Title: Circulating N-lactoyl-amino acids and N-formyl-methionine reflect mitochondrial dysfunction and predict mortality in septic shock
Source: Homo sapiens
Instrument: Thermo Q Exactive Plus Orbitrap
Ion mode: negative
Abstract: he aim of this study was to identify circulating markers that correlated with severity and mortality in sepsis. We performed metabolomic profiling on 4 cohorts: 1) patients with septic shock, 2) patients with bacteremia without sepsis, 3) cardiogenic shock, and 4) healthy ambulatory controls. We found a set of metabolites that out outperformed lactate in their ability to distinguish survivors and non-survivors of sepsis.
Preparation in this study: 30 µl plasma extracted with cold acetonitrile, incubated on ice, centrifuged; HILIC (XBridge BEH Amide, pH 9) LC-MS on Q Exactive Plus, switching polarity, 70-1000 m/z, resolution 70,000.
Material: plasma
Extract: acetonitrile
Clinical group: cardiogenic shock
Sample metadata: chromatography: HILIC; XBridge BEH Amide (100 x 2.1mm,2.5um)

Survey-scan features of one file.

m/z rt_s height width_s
113.061 222 7.1e4 9
127.040 222 6.0e4 8
90.010 222 5.1e4 28
115.040 224 9.7e5 8
142.051 224 8.8e5 13
144.030 224 6.8e5 5
195.033 224 5.6e5 6
180.034 224 5.4e5 5
112.040 224 3.3e5 8
111.045 224 3.1e5 4
101.021 224 2.8e5 8
267.035 224 2.7e5 6
213.058 224 2.2e5 5
316.660 224 2.2e5 12
284.991 224 1.9e5 6
187.061 224 1.7e5 11
253.083 224 1.6e5 5
114.056 224 1.6e5 8
303.012 224 1.6e5 13
159.103 224 1.5e5 6
155.046 224 1.2e5 6
344.157 224 9.2e4 21
328.998 224 7.8e4 6
290.644 225 4.9e5 6
247.099 225 3.2e5 6
196.073 225 3.1e5 4
332.916 225 1.6e5 8
276.978 225 1.5e5 14
312.909 225 1.5e5 9
240.064 225 1.1e5 11
227.202 225 7.2e4 17
274.003 226 7.8e5 6
278.027 226 6.2e5 6
74.025 226 5.0e5 14
128.047 226 4.6e5 7
305.055 226 4.5e5 8
239.040 226 3.9e5 6
479.229 226 3.4e5 6
243.160 226 2.2e5 7
582.296 226 2.1e5 6
341.088 226 1.9e5 7
164.023 226 1.7e5 6
107.050 226 1.5e5 6
172.098 226 1.5e5 9
232.994 226 1.3e5 5
148.040 226 1.2e5 13
114.936 226 1.1e5 8
171.043 226 9.3e4 7
208.935 227 8.1e5 7
500.279 227 7.3e5 6
381.132 227 6.8e5 6
253.145 227 5.6e5 7
266.060 227 4.0e5 7
267.045 227 3.5e5 7
210.932 227 3.4e5 8
195.042 227 2.1e5 5
232.088 227 2.1e5 7
232.976 227 1.9e5 5
259.013 227 1.7e5 6
96.960 227 1.7e5 6
179.028 227 1.5e5 6
557.061 227 1.5e5 5
520.140 227 1.5e5 5
301.636 227 1.5e5 7
293.032 227 1.5e5 5
137.987 227 1.4e5 7
158.871 227 1.3e5 11
307.052 227 1.3e5 7
307.119 227 1.3e5 10
305.105 227 1.2e5 4
223.055 227 1.1e5 5
122.025 227 8.9e4 56
195.087 227 8.1e4 15
252.005 227 8.0e4 8
313.120 227 6.3e4 8
166.835 228 1.0e6 8
233.084 228 6.8e5 8
287.090 228 5.9e5 8
597.365 228 3.0e5 7
570.086 228 2.8e5 5
236.103 228 2.5e5 7
289.087 228 2.4e5 8
309.652 228 2.4e5 8
179.038 228 2.1e5 13
383.129 228 1.8e5 6
343.995 228 1.8e5 8
631.241 228 1.6e5 6
125.900 228 1.5e5 5
159.845 228 1.4e5 13
168.041 228 1.3e5 7
405.106 228 1.3e5 9
325.165 228 1.2e5 5
160.868 228 1.1e5 10
314.151 228 1.0e5 11
170.829 228 9.2e4 6
391.209 228 8.1e4 5
288.629 228 7.9e4 7
308.644 228 6.9e4 7
357.119 228 6.1e4 7
609.364 228 5.9e4 5
165.838 228 5.5e4 10
96.970 229 1.0e6 18
135.895 229 8.7e5 8
116.929 229 8.6e5 24
262.039 229 7.0e5 6
315.042 229 5.3e5 11
132.900 229 4.2e5 7
220.971 229 4.0e5 10
168.832 229 4.0e5 11
194.906 229 4.0e5 17
289.636 229 3.8e5 6
272.104 229 3.5e5 4
115.015 229 3.4e5 13
415.161 229 3.3e5 6
300.018 229 2.8e5 5
300.628 229 2.7e5 6
160.935 229 2.6e5 5
197.046 229 2.1e5 8
222.968 229 2.0e5 8
448.162 229 1.8e5 5
333.022 229 1.6e5 7
183.016 229 1.6e5 4
273.146 229 1.5e5 6
161.842 229 1.5e5 11
242.044 229 1.4e5 8
371.105 229 1.3e5 10
248.064 229 1.2e5 17
227.104 229 1.1e5 5
100.023 229 1.1e5 5
319.998 229 1.1e5 5
429.213 229 8.6e4 11
92.925 229 8.2e4 8
275.036 229 6.8e4 13
129.092 229 6.6e4 17
181.072 231 8.2e5 7
150.887 231 7.9e5 11
152.884 231 7.5e5 11
336.073 231 7.4e5 5
201.027 231 7.1e5 11
121.051 231 6.5e5 9
268.801 231 6.5e5 10
224.028 231 5.7e5 8
191.083 231 5.5e5 4
251.095 231 5.2e5 5
158.021 231 4.5e5 11
270.798 231 4.4e5 10
193.072 231 4.3e5 7
98.967 231 3.9e5 18
184.098 231 3.4e5 8
213.017 231 3.1e5 7
212.839 231 2.6e5 10
355.069 231 2.6e5 5
219.037 231 2.5e5 6
159.024 231 2.4e5 7
427.197 231 2.3e5 5
154.881 231 2.3e5 11
110.025 231 2.2e5 7
258.992 231 2.1e5 4
267.073 231 2.1e5 6
284.775 231 1.9e5 12
323.116 231 1.8e5 4
476.183 231 1.7e5 12
236.078 231 1.6e5 7
328.757 231 1.5e5 10
303.050 231 1.2e5 5
580.280 231 1.2e5 6
282.778 231 1.1e5 10
214.997 231 1.1e5 15
369.085 231 1.0e5 6
227.021 231 9.8e4 6
525.059 231 9.5e4 5
153.869 231 9.4e4 7
226.817 231 9.2e4 7
273.056 231 7.8e4 5
142.087 231 7.7e4 5
224.819 231 7.7e4 6
342.734 231 7.4e4 7
128.999 231 7.2e4 6
214.837 231 6.9e4 6
173.057 231 6.8e4 5
273.092 231 6.6e4 11
177.040 231 6.5e4 10
257.043 231 6.2e4 5
522.261 231 6.0e4 5
155.866 231 5.6e4 5
173.829 231 5.5e4 11
288.769 231 4.9e4 6
157.027 232 6.9e5 6
131.071 232 6.3e5 6
298.043 232 5.7e5 5
210.842 232 4.7e5 11
169.834 232 4.1e5 16
266.804 232 4.0e5 10
208.845 232 3.7e5 10
167.837 232 3.5e5 16
197.808 232 3.2e5 15
147.047 232 3.1e5 6
84.951 232 2.6e5 49
195.811 232 2.3e5 16
249.061 232 2.1e5 5
366.068 232 2.1e5 5
130.087 232 2.0e5 8
511.291 232 1.9e5 5
326.760 232 1.9e5 9
186.077 232 1.8e5 7
171.832 232 1.8e5 16
308.078 232 1.7e5 6
235.069 232 1.7e5 6
173.004 232 1.7e5 9
627.375 232 1.6e5 6
199.805 232 1.5e5 18
272.795 232 1.5e5 10
286.772 232 1.2e5 9
191.067 232 1.2e5 7
173.093 232 1.1e5 7
133.041 232 1.0e5 5
144.103 232 9.8e4 7
324.762 232 9.6e4 7
295.121 232 9.5e4 5
168.858 232 8.3e4 9
344.731 232 8.2e4 10
109.041 232 8.0e4 28
267.124 232 7.6e4 10
386.715 232 6.0e4 7
384.718 232 5.6e4 6
399.166 233 2.6e5 6
225.113 233 2.3e5 5
269.051 233 1.6e5 9
191.073 233 6.1e4 6
127.040 233 4.5e4 10
87.045 234 7.0e5 6
422.076 234 2.0e5 5
306.056 234 1.0e5 5
321.063 234 8.4e4 6
135.971 234 4.4e4 10
331.919 234 4.0e4 5
258.921 234 3.5e4 5
386.100 236 8.4e5 6
210.067 236 7.9e5 6
325.081 236 1.8e5 8
251.129 236 1.7e5 8
231.064 236 1.2e5 6
227.129 236 1.1e5 5
444.058 236 1.1e5 4
241.145 236 9.9e4 10
525.271 236 8.8e4 6
225.098 236 6.2e4 9
233.061 236 3.8e4 5
292.040 237 4.0e5 5
160.062 237 2.7e5 5
229.145 237 1.5e5 5
184.062 237 1.3e5 10
413.070 237 1.1e5 4
566.334 237 1.1e5 6
83.050 237 9.3e4 5
236.057 237 8.9e4 5
170.057 237 6.0e4 8
116.934 237 5.8e4 15
84.029 237 4.7e4 12
232.976 238 3.6e5 5
262.003 238 3.4e5 5
98.949 238 2.7e5 8
143.035 238 2.0e5 6
172.098 238 1.4e5 5
321.147 238 8.7e4 5
285.171 238 7.8e4 5
100.946 238 7.8e4 9
387.167 238 7.6e4 5
255.822 238 6.8e4 5
132.921 238 5.8e4 8
250.835 238 4.8e4 5
143.021 238 4.5e4 11
134.918 238 4.3e4 5
190.879 238 4.1e4 5
440.089 238 3.9e4 5
230.997 239 3.2e5 6
234.976 239 1.1e5 17
74.962 239 1.0e5 9
118.970 239 7.5e4 10
156.965 239 5.0e4 5
76.959 239 3.6e4 5
209.013 241 2.7e5 5
164.039 241 8.9e4 5
127.001 241 8.8e4 15
167.932 241 4.8e4 6
227.104 242 6.5e5 7
187.072 242 4.0e5 6
119.947 242 2.4e5 27
114.936 242 1.7e5 21
273.107 242 1.3e5 6
301.070 242 9.9e4 5
191.010 242 8.9e4 5
312.909 242 5.7e4 5
138.020 242 4.5e4 12
378.242 242 3.9e4 8
303.067 242 3.8e4 5
327.652 243 7.7e5 5
539.250 243 5.9e5 5
116.051 243 4.8e5 6
239.059 243 4.4e5 6
234.078 243 3.7e5 4
319.000 243 3.6e5 6
225.065 243 3.1e5 7
149.045 243 3.0e5 7
320.997 243 2.2e5 8
308.078 243 2.1e5 5
182.032 243 1.6e5 9
204.080 243 1.6e5 6
259.013 243 1.3e5 9
443.156 243 1.3e5 6
378.956 243 1.0e5 6
121.944 243 9.4e4 24
343.044 243 7.7e4 5
429.154 244 8.1e5 5
487.113 244 4.4e5 7
407.173 244 4.2e5 5
288.986 244 3.8e5 12
541.266 244 3.5e5 5
274.003 244 2.5e5 5
270.975 244 2.5e5 10
370.999 244 1.9e5 5
326.644 244 1.7e5 5
138.028 244 1.6e5 6
315.096 244 1.6e5 6
220.064 244 1.5e5 7
235.045 244 1.1e5 14
165.019 245 9.8e5 5
174.037 245 6.9e5 13
367.151 245 6.6e5 6
285.086 245 5.8e5 9
291.996 245 4.8e5 12
280.084 245 3.3e5 8
277.015 245 3.1e5 8
164.035 245 3.0e5 6
427.197 245 2.8e5 6
273.986 245 2.4e5 12
162.023 245 1.8e5 7
259.076 245 1.3e5 5
291.000 245 1.2e5 10
279.088 245 1.2e5 7
204.988 245 1.1e5 7
451.137 245 1.1e5 7
307.068 245 1.0e5 12
367.089 245 9.7e4 9
287.990 245 9.1e4 12
276.077 245 8.1e4 8
283.030 245 7.8e4 9
207.058 247 1.0e6 6
227.032 247 9.0e5 5
179.056 247 8.1e5 7
221.012 247 6.9e5 5
74.024 247 6.6e5 5
171.027 247 6.5e5 12
93.039 247 6.1e5 6
356.070 247 5.2e5 6
147.066 247 4.4e5 7
359.081 247 4.4e5 8
277.074 247 3.8e5 7
424.151 247 3.5e5 6
427.161 247 3.4e5 6
335.116 247 3.3e5 6
114.024 247 2.3e5 7
351.111 247 2.3e5 7
130.051 247 2.3e5 6
117.034 247 2.2e5 7
390.144 247 2.0e5 5
238.055 247 1.8e5 10
327.130 247 1.6e5 3
295.049 247 1.5e5 5
195.066 247 1.2e5 6
174.077 247 1.1e5 8
288.060 247 1.1e5 7
272.098 247 9.8e4 8
399.114 247 9.5e4 7
226.057 247 8.2e4 9
269.088 247 7.8e4 8
196.048 248 6.6e5 6
71.014 248 6.0e5 7
118.031 248 5.5e5 9
115.020 248 5.5e5 8
222.030 248 5.1e5 6
273.075 248 3.3e5 7
176.002 248 3.0e5 3
92.518 248 2.9e5 8
91.555 248 2.8e5 6
401.182 248 2.3e5 6
351.133 248 2.2e5 3
88.568 248 2.2e5 6
209.067 248 1.9e5 10
89.484 248 1.8e5 8
138.037 248 1.3e5 10
102.064 248 1.2e5 28
402.124 248 9.1e4 9
267.109 249 9.7e5 6
214.077 249 8.2e5 3
218.049 249 8.1e5 7
185.043 249 8.1e5 9
160.040 249 6.7e5 7
279.098 249 5.8e5 5
218.064 249 5.7e5 5
